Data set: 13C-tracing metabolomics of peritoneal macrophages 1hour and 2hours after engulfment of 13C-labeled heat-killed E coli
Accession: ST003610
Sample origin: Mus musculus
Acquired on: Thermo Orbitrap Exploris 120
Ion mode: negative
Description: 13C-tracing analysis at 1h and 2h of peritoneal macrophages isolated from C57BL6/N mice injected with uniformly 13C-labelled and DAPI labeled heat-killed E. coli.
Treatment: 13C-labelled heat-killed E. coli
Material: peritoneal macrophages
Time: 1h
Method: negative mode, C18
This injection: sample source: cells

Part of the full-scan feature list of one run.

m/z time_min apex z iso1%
360.070 0.58 3.2e6 1 13
173.009 0.58 2.1e6 - -
237.989 0.58 1.6e6 - -
147.030 0.58 1.6e6 - -
196.895 0.58 1.4e6 - -
132.946 0.59 1.8e7 - -
134.943 0.59 6.4e6 - -
308.099 0.59 6.2e6 1 11
195.051 0.59 4.6e6 1 6
136.892 0.59 3.1e6 - -
245.043 0.59 1.9e6 - -
421.006 0.59 1.5e6 1 12
168.043 0.59 1.4e6 - -
218.035 0.59 1.1e6 - -
170.833 0.59 1.1e6 - -
175.025 0.59 4.0e8 1 7
323.029 0.59 1.5e7 1 12
134.895 0.59 9.7e6 - -
343.995 0.59 9.4e6 1 11
135.030 0.59 4.6e6 1 3
511.247 0.59 3.9e6 - -
87.009 0.59 1.9e6 - -
208.986 0.59 1.5e6 - -
71.014 0.59 1.4e6 - -
211.001 0.59 1.4e6 - -
105.019 0.59 1.3e6 - -
135.895 0.59 1.3e6 - -
300.040 0.59 1.2e6 - -
92.928 0.60 2.1e7 - -
306.077 0.60 1.3e7 1 11
154.928 0.60 7.3e6 - -
347.040 0.60 6.3e6 - -
191.067 0.60 5.8e6 - -
362.051 0.60 5.3e6 - -
226.996 0.60 3.8e6 1 8
232.094 0.60 3.5e6 - -
161.057 0.60 3.4e6 - -
205.083 0.60 3.1e6 - -
128.035 0.60 2.8e6 - -
218.078 0.60 2.6e6 - -
156.925 0.60 2.4e6 - -
202.083 0.60 2.1e6 - -
150.887 0.60 1.7e6 - -
216.099 0.60 1.6e6 - -
131.046 0.60 1.5e6 - -
204.004 0.60 1.3e6 - -
188.068 0.60 1.2e6 - -
216.928 0.60 1.1e6 - -
94.925 0.60 1.4e7 - -
234.869 0.60 1.4e6 - -
386.017 0.60 1.1e6 - -
116.972 0.61 1.0e7 1 2
89.024 0.61 6.7e6 1 4
171.028 0.61 3.3e6 - -
328.059 0.61 2.3e6 - -
189.041 0.61 1.6e6 - -
178.973 0.61 1.6e6 - -
157.012 0.61 1.6e6 - -
161.994 0.61 1.2e6 - -
164.957 0.61 1.1e6 - -
124.007 0.61 1.4e7 1 2
102.957 0.61 6.2e6 - -
206.010 0.61 3.4e6 1 6
181.966 0.61 3.4e6 - -
167.021 0.61 3.4e6 - -
348.966 0.61 2.7e6 - -
104.954 0.61 2.3e6 - -
444.985 0.61 1.9e6 - -
186.038 0.61 1.9e6 - -
191.995 0.61 1.9e6 - -
170.043 0.61 1.8e6 - -
145.062 0.61 1.7e6 - -
104.035 0.61 1.7e6 - -
266.963 0.61 1.7e6 - -
156.028 0.61 1.2e6 - -
334.951 0.61 1.2e6 - -
183.963 0.61 1.1e6 - -
112.986 0.61 6.5e6 - -
362.982 0.61 3.1e6 1 9
280.979 0.61 2.6e6 1 7
118.051 0.61 1.7e6 - -
88.040 0.61 1.6e6 - -
200.054 0.61 1.4e6 - -
282.958 0.61 1.1e6 - -
141.017 0.62 5.2e7 1 5
223.020 0.62 6.1e6 1 8
237.091 0.62 1.9e6 - -
430.969 0.62 1.6e6 1 11
145.963 0.62 1.4e6 - -
215.033 0.62 1.2e6 - -
526.988 0.62 1.0e6 1 13
127.001 0.62 2.6e7 1 3
373.010 0.62 9.4e6 1 11
291.007 0.62 9.4e6 1 8
358.995 0.62 3.6e6 1 9
209.004 0.62 3.4e6 1 7
276.992 0.62 3.3e6 1 7
440.998 0.62 2.4e6 1 13
120.012 0.62 2.4e6 1 6
202.016 0.62 2.4e6 - -
346.056 0.62 1.9e6 1 10
523.001 0.62 1.6e6 1 15
188.000 0.62 1.6e6 - -
305.023 0.63 1.4e7 1 9
387.026 0.63 1.1e7 1 12
469.029 0.63 5.9e6 1 12
455.014 0.63 5.1e6 1 14
551.033 0.63 3.1e6 1 17
537.017 0.63 2.8e6 1 17
154.062 0.63 1.8e6 1 5
388.984 0.63 1.7e6 1 11
619.020 0.63 1.6e6 1 19
633.036 0.63 1.5e6 1 17
552.991 0.63 1.1e6 1 18
212.065 0.63 1.1e6 - -
223.020 0.63 6.7e6 1 7
403.000 0.63 1.8e6 1 11
485.003 0.63 1.7e6 1 12
320.997 0.63 1.7e6 1 9
470.988 0.63 1.5e6 1 13
196.059 0.63 1.3e6 - -
567.006 0.63 1.3e6 1 16
114.056 0.64 1.7e6 - -
184.059 0.65 2.6e6 - -
259.130 0.65 1.1e6 - -
267.074 0.66 6.6e6 1 13
217.119 0.66 5.5e6 1 11
180.067 0.66 5.4e6 - -
116.072 0.66 4.9e6 - -
148.044 0.66 4.6e6 - -
230.047 0.66 3.8e6 - -
151.026 0.66 3.7e6 - -
198.075 0.66 3.6e6 1 9
173.093 0.66 2.8e6 - -
243.062 0.66 2.7e6 1 8
187.109 0.66 2.4e6 1 9
173.009 0.66 1.9e6 - -
99.009 0.66 1.8e6 - -
244.130 0.66 1.7e6 - -
129.019 0.66 1.7e6 - -
258.146 0.66 1.6e6 - -
135.031 0.66 1.2e6 - -
267.099 0.66 1.1e6 - -
216.031 0.66 2.9e6 1 11
231.135 0.66 1.7e6 - -
127.001 0.67 2.5e7 - -
130.087 0.67 4.2e6 - -
212.090 0.68 3.4e6 1 8
156.991 0.68 1.5e6 - -
124.007 0.69 2.3e6 - -
141.017 0.69 5.0e7 - -
127.001 0.70 2.6e7 - -
112.986 0.70 6.3e6 - -
99.006 0.71 1.3e6 - -
112.986 0.74 3.5e6 - -
130.087 0.75 4.0e6 - -
151.026 0.75 1.6e6 1 6
116.929 0.75 1.5e6 - -
180.067 0.75 1.3e6 - -
226.996 0.76 1.1e6 1 7
130.087 0.78 5.0e6 1 7
116.929 0.78 1.5e6 - -
130.087 0.79 4.9e6 - -
145.963 0.79 1.3e6 - -
116.929 0.80 1.5e6 - -
145.963 0.81 1.3e6 - -
130.087 0.82 3.9e6 1 6
202.079 0.83 1.4e6 - -
116.929 0.86 1.7e6 - -
202.079 0.86 1.3e6 - -
145.963 0.87 1.3e6 - -
145.963 0.90 1.3e6 - -
202.079 0.93 1.3e6 - -
116.929 0.99 1.8e6 - -
164.072 1.02 2.4e6 - -
116.929 1.07 1.9e6 - -
164.072 1.07 2.6e6 - -
145.963 1.07 1.3e6 - -
164.072 1.09 2.8e6 - -
116.929 1.11 1.9e6 - -
164.072 1.14 2.9e6 - -
116.929 1.14 1.9e6 - -
145.963 1.16 1.3e6 - -
116.929 1.24 1.8e6 - -
116.929 1.29 1.9e6 - -
116.929 1.39 1.8e6 - -
145.963 1.40 1.2e6 - -
116.929 1.41 1.8e6 - -
145.963 1.44 1.2e6 - -
116.929 1.47 1.9e6 - -
116.929 1.48 1.8e6 - -
116.929 1.53 1.8e6 - -
116.929 1.54 1.8e6 - -
145.963 1.55 1.2e6 - -
116.929 1.56 1.8e6 - -
116.929 1.57 1.8e6 - -
116.929 1.62 1.7e6 - -
145.963 1.64 1.2e6 - -
203.083 1.70 4.3e6 1 12
261.128 1.70 1.4e6 1 12
293.151 1.71 2.1e6 1 17
267.081 1.71 4.0e6 1 13
103.040 1.71 1.3e6 1 4
243.171 1.72 7.0e6 1 13
263.140 1.72 2.7e6 1 16
327.135 1.72 2.1e6 1 19
295.112 1.73 1.1e6 1 14
277.156 1.74 5.1e6 1 16
207.012 1.74 1.3e6 1 12
116.929 1.75 2.1e6 - -
221.082 1.76 2.4e6 1 12
447.187 1.79 1.4e6 1 27
248.080 1.80 4.3e6 2 27
149.061 1.80 1.1e6 1 11
353.032 1.80 1.1e6 - -
145.963 1.81 1.5e6 - -
251.096 1.81 1.4e6 1 12
207.106 1.81 1.2e6 - -
299.044 1.82 2.9e6 - -
141.017 1.82 1.1e6 - -
228.161 1.82 1.0e6 1 14
285.083 1.82 1.4e7 - -
240.077 1.82 3.3e6 - -
277.051 1.82 3.3e6 - -
145.963 1.82 1.5e6 - -
533.224 1.83 2.2e6 1 27
286.083 1.83 1.2e6 1 22
239.078 1.84 3.5e7 1 7
299.099 1.84 9.0e6 1 8
275.054 1.84 8.3e6 - -
339.003 1.84 1.2e6 1 17
221.067 1.84 1.1e6 1 8
242.176 1.86 1.3e7 1 14
116.929 1.87 7.8e6 - -
619.261 1.87 1.3e6 1 30
116.929 1.87 7.0e6 - -
244.138 1.88 1.3e6 1 14
141.017 1.88 1.2e6 - -
207.106 1.89 2.3e6 1 10
243.160 1.89 2.2e6 1 15
237.098 1.89 1.5e6 1 9
221.121 1.89 1.2e7 1 11
116.929 1.89 7.5e6 - -
161.100 1.89 1.0e6 1 8
277.184 1.92 2.4e6 1 19
619.289 1.92 3.7e6 1 35
297.153 1.93 4.1e7 1 17
265.148 1.93 1.3e7 1 13
215.165 1.93 2.1e6 1 13
145.963 1.93 1.5e6 - -
555.273 1.94 4.4e6 1 28
213.150 1.94 4.3e6 1 12
291.200 1.94 1.8e6 1 13
507.273 1.95 1.8e6 1 28
531.273 1.95 1.2e6 1 33
145.963 1.95 1.7e6 - -
311.169 1.96 1.0e8 1 18
411.094 1.96 1.8e6 1 17
293.176 1.96 6.6e6 1 17
309.174 1.96 5.1e6 1 14
353.200 1.98 3.7e6 1 15
145.963 1.98 1.7e6 - -
557.289 1.98 1.2e6 1 39
277.145 1.98 1.2e6 1 19
325.184 1.99 8.9e7 1 19
509.289 1.99 8.1e6 1 26
293.180 1.99 4.1e6 1 12
397.227 1.99 1.7e6 1 20
425.110 1.99 1.3e6 1 21
559.304 1.99 1.2e6 1 31
366.222 2.01 1.2e6 - -
143.108 2.01 1.8e6 1 10
339.200 2.01 3.8e7 1 20
599.320 2.01 7.4e6 1 31
524.299 2.01 4.0e6 1 27
365.088 2.01 3.2e6 1 12
351.073 2.01 2.0e6 1 16
337.206 2.02 2.0e6 1 13
473.283 2.02 1.8e6 1 30
223.028 2.04 3.3e6 1 6
381.232 2.04 1.4e6 1 16
240.059 2.04 1.3e6 - -
366.222 2.04 1.3e6 - -
239.060 2.04 8.1e6 1 7
357.123 2.06 1.3e6 - -
911.461 2.06 1.1e6 2 76
243.197 2.06 1.6e6 1 15
395.244 2.06 1.6e6 1 23
239.129 2.06 1.5e6 1 17
145.963 2.07 1.8e6 - -
157.123 2.10 1.6e7 1 11
487.419 2.10 4.1e6 1 36
421.148 2.10 2.2e6 1 17
429.180 2.10 1.4e6 - -
473.218 2.11 1.8e7 1 30
459.203 2.11 5.4e6 1 31
449.174 2.11 2.9e6 1 23
463.328 2.11 1.7e6 1 23
383.175 2.11 1.4e6 - -
255.197 2.11 2.4e6 1 16
365.164 2.12 6.6e6 1 10
419.151 2.12 5.2e6 - -
211.134 2.12 4.7e6 1 11
453.271 2.12 4.5e6 - -
352.206 2.12 2.9e6 - -
116.929 2.13 5.5e6 - -
375.294 2.14 7.8e7 1 20
313.239 2.14 1.4e6 1 15
351.203 2.14 2.4e7 - -
366.222 2.15 4.1e6 - -
116.929 2.15 5.1e6 - -
500.278 2.15 2.3e6 1 30
315.254 2.16 1.3e7 1 18
465.305 2.16 6.0e6 1 26
411.170 2.16 3.6e6 - -
563.381 2.16 2.1e6 1 31
257.176 2.17 2.2e7 1 16
587.471 2.17 5.0e6 1 41
403.289 2.17 1.8e6 - -
470.261 2.17 1.2e6 - -
389.322 2.17 1.5e6 1 17
454.274 2.17 1.1e6 - -
377.290 2.18 2.5e6 - -
313.079 2.18 2.3e6 - -
136.892 2.19 3.5e6 - -
171.139 2.19 1.8e7 1 11
501.435 2.19 6.0e6 1 31
477.344 2.19 2.1e6 1 29
352.202 2.19 1.2e6 - -
602.347 2.19 1.1e6 1 29
839.487 2.19 1.2e6 1 46
271.228 2.21 4.2e6 1 16
417.341 2.21 1.3e6 - -
96.168 2.22 1.7e6 - -
327.254 2.22 1.2e6 1 22
865.502 2.22 4.2e7 1 55
871.522 2.22 1.8e6 1 43
611.402 2.22 1.3e6 1 48
365.218 2.23 4.1e7 1 15
305.197 2.23 3.5e7 1 13
533.406 2.23 2.0e7 1 33
519.391 2.23 9.3e6 1 33
425.185 2.23 5.8e6 1 17
449.294 2.23 3.2e6 1 21
361.278 2.23 3.1e6 1 18
473.385 2.23 2.4e6 1 28
306.197 2.23 2.3e6 - -
617.482 2.23 1.1e6 - -
389.309 2.23 2.7e8 1 24
467.287 2.23 1.1e7 1 23
407.266 2.23 2.2e6 - -
593.373 2.23 1.8e6 1 39
701.594 2.23 1.3e6 - -
255.233 2.23 1.2e6 - -
847.523 2.23 1.2e6 1 61
736.519 2.24 1.2e6 1 34
269.212 2.24 1.0e6 1 19
841.502 2.24 3.6e7 1 51
791.487 2.24 6.3e6 1 53
366.222 2.24 4.8e6 1 18
604.462 2.24 3.0e6 1 34
93.501 2.24 1.4e6 - -
602.446 2.24 1.1e6 1 47
117.929 2.25 2.5e6 - -
90.834 2.25 1.7e6 - -
811.533 2.25 3.4e6 1 32
817.502 2.26 1.1e8 1 49
90.834 2.26 5.5e6 - -
823.523 2.26 4.0e6 1 41
90.946 2.26 2.5e6 - -
116.929 2.26 2.4e7 - -
767.487 2.27 3.2e6 1 38
867.518 2.27 3.7e7 1 52
618.477 2.27 4.1e6 1 44
96.392 2.27 1.5e6 - -
873.538 2.27 1.5e6 1 43
616.461 2.27 1.5e6 1 32
574.451 2.28 2.8e6 1 33
838.561 2.28 2.2e6 1 59
837.549 2.28 1.1e6 - -
843.518 2.28 2.5e7 1 55
366.221 2.28 3.9e6 - -
117.929 2.28 3.3e6 - -
793.502 2.28 4.8e7 1 47
810.529 2.28 6.7e6 - -
88.167 2.28 2.2e6 - -
185.155 2.28 1.9e6 1 10
799.523 2.28 1.5e6 1 38
805.503 2.28 1.3e6 1 33
743.487 2.29 6.1e6 1 39
788.545 2.29 3.0e6 1 50
297.244 2.29 1.2e6 1 30
761.517 2.29 1.1e6 - -
134.895 2.29 8.9e6 - -
869.534 2.31 4.9e7 1 55
875.554 2.31 1.4e6 1 47
96.727 2.31 1.1e6 - -
769.502 2.32 4.0e7 1 46
881.519 2.32 5.6e6 1 53
85.501 2.32 1.9e6 - -
